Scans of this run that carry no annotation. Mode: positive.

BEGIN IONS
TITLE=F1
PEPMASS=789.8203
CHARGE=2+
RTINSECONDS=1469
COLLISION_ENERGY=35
128.9536 999
214.1895 34
519.8245 50
764.7391 85
870.7029 225
888.7141 41
910.6953 777
911.6976 38
END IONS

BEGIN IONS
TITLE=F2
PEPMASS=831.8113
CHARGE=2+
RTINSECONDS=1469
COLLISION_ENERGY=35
128.9536 614
552.8103 999
553.3122 71
764.7389 69
870.7033 83
976.6671 417
977.6702 23
994.6772 27
END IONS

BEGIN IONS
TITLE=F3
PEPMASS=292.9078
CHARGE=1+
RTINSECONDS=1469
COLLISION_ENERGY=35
128.9536 999
146.9256 22
226.9364 90
292.9079 196
END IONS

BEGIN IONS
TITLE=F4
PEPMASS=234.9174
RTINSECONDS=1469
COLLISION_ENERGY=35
128.9536 999
END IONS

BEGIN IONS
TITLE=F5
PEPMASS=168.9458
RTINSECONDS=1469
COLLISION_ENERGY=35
128.9536 999
END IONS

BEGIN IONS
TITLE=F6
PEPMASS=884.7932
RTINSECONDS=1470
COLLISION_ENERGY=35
128.9535 999
552.8102 190
592.8026 513
605.7922 252
END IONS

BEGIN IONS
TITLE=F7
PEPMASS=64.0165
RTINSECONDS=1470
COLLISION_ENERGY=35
51.1534 901
51.4580 999
END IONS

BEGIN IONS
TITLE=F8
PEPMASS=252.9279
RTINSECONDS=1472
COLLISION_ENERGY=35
128.9536 999
226.9362 32
234.9177 87
END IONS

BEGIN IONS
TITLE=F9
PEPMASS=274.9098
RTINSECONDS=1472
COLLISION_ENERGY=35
128.9535 999
234.9176 55
274.9099 74
END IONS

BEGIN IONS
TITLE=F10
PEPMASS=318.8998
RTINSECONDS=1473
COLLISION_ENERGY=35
128.9536 999
234.9178 43
274.9100 276
END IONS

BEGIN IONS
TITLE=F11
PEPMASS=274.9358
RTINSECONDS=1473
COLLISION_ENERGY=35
128.9535 999
234.9176 56
END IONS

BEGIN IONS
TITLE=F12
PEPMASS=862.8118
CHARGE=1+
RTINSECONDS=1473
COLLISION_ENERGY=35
128.9536 999
446.8464 21
552.8102 840
END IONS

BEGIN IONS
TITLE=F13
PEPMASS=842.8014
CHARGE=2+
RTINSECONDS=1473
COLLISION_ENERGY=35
128.9536 671
572.8066 999
573.3086 61
594.7956 24
764.7387 55
870.7031 137
888.7130 26
910.6959 25
976.6672 340
977.6699 20
1016.6597 273
1082.6315 143
END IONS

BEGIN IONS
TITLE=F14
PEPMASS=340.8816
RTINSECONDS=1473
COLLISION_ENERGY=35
128.9536 999
234.9177 87
340.8819 126
END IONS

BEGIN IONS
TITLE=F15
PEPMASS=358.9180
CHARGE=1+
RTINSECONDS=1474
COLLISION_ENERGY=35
128.9536 999
234.9176 66
340.8820 193
END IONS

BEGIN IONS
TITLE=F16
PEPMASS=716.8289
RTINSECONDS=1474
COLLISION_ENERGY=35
128.9536 999
340.8817 55
446.8462 197
486.8386 540
499.8286 71
504.8498 25
END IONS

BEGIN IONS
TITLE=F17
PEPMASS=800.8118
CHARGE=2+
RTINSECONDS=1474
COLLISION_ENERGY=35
128.9536 662
446.8463 25
552.8102 999
764.7386 27
870.7028 27
976.6671 194
END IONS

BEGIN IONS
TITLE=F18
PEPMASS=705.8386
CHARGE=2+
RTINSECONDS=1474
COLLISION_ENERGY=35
128.9536 749
446.8459 136
466.8423 999
467.3442 45
658.7748 66
764.7387 266
822.7418 155
870.7026 66
910.6966 20
END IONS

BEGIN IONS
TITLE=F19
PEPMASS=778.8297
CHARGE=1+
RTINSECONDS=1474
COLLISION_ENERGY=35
128.9536 682
214.2389 57
340.8818 100
358.8920 26
446.8460 342
464.8577 30
486.8386 999
504.8489 56
END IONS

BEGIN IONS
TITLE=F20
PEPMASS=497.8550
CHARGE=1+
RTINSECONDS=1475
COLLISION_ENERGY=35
62.9825 30
128.9536 999
413.8602 22
END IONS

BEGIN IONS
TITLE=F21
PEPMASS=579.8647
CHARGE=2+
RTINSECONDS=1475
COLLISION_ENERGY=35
128.9536 999
393.8638 382
552.8082 22
658.7749 439
659.7789 26
717.1721 21
END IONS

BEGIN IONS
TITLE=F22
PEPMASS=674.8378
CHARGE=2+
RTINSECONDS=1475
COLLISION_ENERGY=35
128.9536 953
144.9275 27
446.8461 219
466.8423 999
467.3442 49
658.7740 82
764.7388 321
800.7601 26
822.7422 149
870.7026 63
888.7147 23
910.6950 25
END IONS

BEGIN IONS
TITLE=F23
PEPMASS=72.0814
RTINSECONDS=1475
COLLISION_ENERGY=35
55.0550 238
56.0503 8
57.0581 88
72.0815 999
END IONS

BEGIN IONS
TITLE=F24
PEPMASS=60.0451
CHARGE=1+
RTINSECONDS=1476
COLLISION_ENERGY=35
60.0451 999
END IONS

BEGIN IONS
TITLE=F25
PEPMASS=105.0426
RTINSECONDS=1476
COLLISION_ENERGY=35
53.6268 706
61.7475 889
65.8087 907
67.6517 837
67.6859 826
73.4752 999
73.5533 889
73.6060 913
79.7266 748
84.0051 923
87.0557 871
101.9379 871
END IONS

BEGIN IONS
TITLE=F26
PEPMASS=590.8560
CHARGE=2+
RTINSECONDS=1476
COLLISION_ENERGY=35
128.9536 999
413.8599 572
552.8102 31
658.7747 252
698.7672 275
END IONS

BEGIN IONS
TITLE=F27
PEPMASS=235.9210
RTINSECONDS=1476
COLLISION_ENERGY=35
128.9536 958
129.9570 999
235.9206 21
END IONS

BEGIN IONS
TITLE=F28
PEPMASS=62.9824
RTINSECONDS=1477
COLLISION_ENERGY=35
51.1024 14
56.8244 14
58.1525 14
62.9825 999
END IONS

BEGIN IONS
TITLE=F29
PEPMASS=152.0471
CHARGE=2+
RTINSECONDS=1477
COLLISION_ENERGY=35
51.8320 10
58.0659 109
59.0737 188
61.9028 11
69.8288 10
69.9139 11
79.6087 10
99.3268 12
110.0714 16
111.6672 12
117.1685 11
128.5966 11
152.0472 999
198.8465 11
218.4908 20
218.5033 25
231.7612 10
257.7867 13
276.6493 12
END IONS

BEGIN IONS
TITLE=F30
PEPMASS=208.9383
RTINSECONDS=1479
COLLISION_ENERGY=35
128.9535 999
END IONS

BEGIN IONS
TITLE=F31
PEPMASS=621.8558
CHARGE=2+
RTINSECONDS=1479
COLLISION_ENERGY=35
128.9536 999
301.9967 21
413.8599 891
414.3613 44
552.8121 35
658.7745 270
698.7673 294
END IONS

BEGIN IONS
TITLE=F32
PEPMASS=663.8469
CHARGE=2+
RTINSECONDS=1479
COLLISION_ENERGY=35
128.9536 706
446.8461 999
447.3488 46
658.7742 49
764.7390 295
END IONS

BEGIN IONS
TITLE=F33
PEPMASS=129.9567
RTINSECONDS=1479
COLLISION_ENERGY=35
62.9825 163
85.1153 6
101.8642 6
129.9571 999
END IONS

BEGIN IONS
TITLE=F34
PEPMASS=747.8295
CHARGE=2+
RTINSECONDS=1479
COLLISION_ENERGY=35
128.9536 999
213.9726 27
213.9859 22
499.8282 801
500.3297 43
658.7749 42
764.7394 87
870.7030 546
871.7062 30
888.7139 159
END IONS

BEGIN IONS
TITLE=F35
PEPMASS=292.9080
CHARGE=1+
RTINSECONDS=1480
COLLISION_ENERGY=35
128.9535 999
146.9255 61
226.9362 91
274.9099 25
292.9078 191
END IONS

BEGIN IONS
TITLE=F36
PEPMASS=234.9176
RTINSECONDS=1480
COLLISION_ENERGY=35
128.9536 999
END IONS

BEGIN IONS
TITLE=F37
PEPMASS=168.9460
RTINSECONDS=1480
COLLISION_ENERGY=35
128.9536 999
END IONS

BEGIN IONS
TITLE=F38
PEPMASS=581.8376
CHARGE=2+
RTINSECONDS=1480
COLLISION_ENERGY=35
128.9536 999
446.8459 312
466.8423 399
658.7751 38
764.7388 167
800.7603 26
822.7416 125
870.7034 29
888.7131 41
910.6959 23
END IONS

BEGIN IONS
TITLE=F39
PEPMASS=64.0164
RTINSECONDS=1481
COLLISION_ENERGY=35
56.4873 999
END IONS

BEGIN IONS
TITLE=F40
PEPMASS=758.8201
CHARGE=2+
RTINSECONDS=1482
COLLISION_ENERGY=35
128.9536 999
764.7387 89
870.7029 193
888.7137 51
910.6951 689
911.6982 38
END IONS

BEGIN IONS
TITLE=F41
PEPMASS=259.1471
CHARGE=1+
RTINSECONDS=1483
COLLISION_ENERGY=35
65.8917 26
82.0984 30
128.9537 999
END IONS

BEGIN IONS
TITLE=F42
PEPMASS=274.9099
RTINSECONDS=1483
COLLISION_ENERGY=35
128.9537 999
234.9178 52
274.9103 64
END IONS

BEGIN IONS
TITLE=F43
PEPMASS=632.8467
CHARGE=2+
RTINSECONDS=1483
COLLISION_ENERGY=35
128.9536 676
234.9180 21
340.8819 75
358.8927 20
446.8461 999
464.8572 54
764.7390 113
END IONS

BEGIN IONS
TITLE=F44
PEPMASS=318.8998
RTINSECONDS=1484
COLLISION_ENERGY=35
128.9536 999
234.9176 60
274.9101 269
END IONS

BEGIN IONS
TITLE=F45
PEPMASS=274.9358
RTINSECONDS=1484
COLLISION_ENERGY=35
128.9536 999
234.9177 55
END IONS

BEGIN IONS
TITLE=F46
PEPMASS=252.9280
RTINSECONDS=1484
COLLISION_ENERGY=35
128.9536 999
146.9256 39
226.9366 23
234.9177 79
END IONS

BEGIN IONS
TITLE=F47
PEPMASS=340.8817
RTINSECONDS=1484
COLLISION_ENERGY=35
128.9536 999
234.9177 89
340.8819 126
END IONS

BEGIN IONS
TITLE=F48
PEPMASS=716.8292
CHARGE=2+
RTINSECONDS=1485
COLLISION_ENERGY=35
128.9536 876
214.3073 24
340.8819 72
358.8928 22
446.8461 414
464.8570 33
486.8386 999
499.8285 292
504.8497 55
658.7755 20
764.7396 35
870.7031 283
888.7137 74
END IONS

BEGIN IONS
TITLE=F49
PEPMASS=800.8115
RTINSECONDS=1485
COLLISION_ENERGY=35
128.9536 999
552.8104 502
END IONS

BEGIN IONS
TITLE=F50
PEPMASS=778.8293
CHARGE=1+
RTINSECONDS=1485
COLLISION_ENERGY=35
128.9536 612
213.9037 49
213.9165 21
340.8820 83
358.8924 31
446.8461 314
464.8574 32
486.8387 999
504.8493 54
END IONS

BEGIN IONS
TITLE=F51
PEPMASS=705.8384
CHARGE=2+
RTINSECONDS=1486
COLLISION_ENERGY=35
128.9536 707
446.8462 102
466.8427 999
467.3445 54
658.7756 56
764.7391 277
822.7424 136
870.7025 63
END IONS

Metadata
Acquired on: Q Exactive
Study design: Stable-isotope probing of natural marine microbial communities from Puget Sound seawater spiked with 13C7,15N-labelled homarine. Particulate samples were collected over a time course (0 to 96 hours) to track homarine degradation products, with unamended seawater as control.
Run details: time: 6 hours; treatment: 13C7,15N-labelled homarine; method: HILIC positive mode DDA; dose: 90 nM; material: marine particulate matter on filter; setting: Puget Sound seawater, 8 m depth, summer; latitude and longitude as deposited: 48.15 N, 123.01 W
Title: Homarine catabolism: Isotope-tracing metabolomics experiments for cruise RC104
